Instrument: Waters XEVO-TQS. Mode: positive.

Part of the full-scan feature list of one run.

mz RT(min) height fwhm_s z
180.941 7.50 1.0e7 35 -
136.755 7.50 8.6e6 39 -
181.005 7.50 8.3e6 47 -
268.540 7.50 7.7e6 35 -
240.109 7.50 7.1e6 31 -
240.173 7.50 6.8e6 52 -
268.604 7.50 6.5e6 37 -
181.518 7.50 6.2e6 16 -
240.942 7.50 5.2e6 10 -
152.765 7.50 5.2e6 47 -
152.701 7.50 4.5e6 8 -
277.952 7.50 4.3e6 13 -
181.069 7.52 9.8e6 43 -
181.197 7.52 9.7e6 36 -
180.877 7.52 8.9e6 32 -
181.133 7.52 8.3e6 47 -
150.908 7.52 6.2e6 27 -
218.978 7.52 5.8e6 6 -
153.341 7.52 5.5e6 14 -
243.183 7.52 5.4e6 15 -
269.180 7.52 5.2e6 19 -
70.089 7.52 5.2e6 13 -
215.264 7.52 5.0e6 8 -
241.262 7.52 4.3e6 7 -
230.376 7.52 4.2e6 6 -
91.223 7.52 4.0e6 15 -
181.389 7.54 9.5e6 15 -
118.760 7.54 6.6e6 43 -
240.365 7.54 6.3e6 19 -
181.646 7.54 5.8e6 48 -
240.237 7.55 6.8e6 22 -
285.124 7.55 5.7e6 10 -
162.755 7.55 5.2e6 9 -
69.896 7.55 5.0e6 6 -
240.045 7.57 6.3e6 28 -
219.042 7.57 5.7e6 7 -
631.306 7.57 5.6e6 7 -
511.906 7.57 5.4e6 16 -
631.370 7.57 5.3e6 9 -
239.853 7.57 5.1e6 13 -
174.666 7.57 5.0e6 8 -
215.072 7.57 4.4e6 11 -
135.090 7.57 4.3e6 12 -
631.434 7.57 4.1e6 7 -
258.807 7.59 5.1e6 8 -
268.860 7.59 5.1e6 16 -
133.297 7.59 5.0e6 18 -
94.617 7.59 4.8e6 13 -
294.921 7.59 4.4e6 7 -
240.429 7.60 6.0e6 22 -
152.957 7.60 5.8e6 36 -
96.666 7.60 5.4e6 33 -
511.970 7.62 6.7e6 63 -
240.301 7.62 6.3e6 22 -
150.844 7.62 6.3e6 23 -
239.981 7.62 5.8e6 25 -
140.213 7.62 5.5e6 15 -
294.985 7.62 5.3e6 14 -
674.392 7.62 5.3e6 19 -
243.119 7.62 5.2e6 15 -
214.944 7.62 5.2e6 12 -
239.917 7.62 5.1e6 28 -
242.927 7.62 5.0e6 13 -
704.801 7.62 4.7e6 7 -
108.898 7.62 4.4e6 7 -
631.626 7.62 4.1e6 9 -
80.720 7.64 5.8e6 20 -
294.857 7.64 5.5e6 7 -
96.602 7.65 6.0e6 10 -
107.169 7.65 5.2e6 5 -
703.969 7.67 4.9e6 15 -
153.277 7.69 6.7e6 72 -
163.203 7.69 5.0e6 10 -
230.184 7.69 4.7e6 22 -
279.745 7.69 4.5e6 9 -
91.287 7.69 4.5e6 5 -
152.893 7.70 7.1e6 35 -
191.123 7.70 6.5e6 14 -
278.337 7.70 6.3e6 8 -
71.113 7.70 5.8e6 24 -
192.916 7.70 5.5e6 12 -
248.946 7.70 5.4e6 9 -
512.610 7.70 5.2e6 14 -
195.285 7.70 5.2e6 6 -
163.139 7.70 5.1e6 9 -
190.931 7.70 5.1e6 7 -
174.794 7.72 6.5e6 33 -
82.705 7.72 6.1e6 28 -
153.021 7.72 6.1e6 22 -
219.106 7.72 5.7e6 12 -
275.135 7.72 5.6e6 8 -
239.789 7.72 5.3e6 22 -
69.128 7.72 5.1e6 9 -
175.114 7.74 7.2e6 82 -
89.045 7.74 6.1e6 18 -
179.020 7.74 5.8e6 21 -
146.745 7.74 5.7e6 23 -
134.962 7.74 5.6e6 9 -
70.921 7.74 5.5e6 10 -
107.233 7.74 5.3e6 8 -
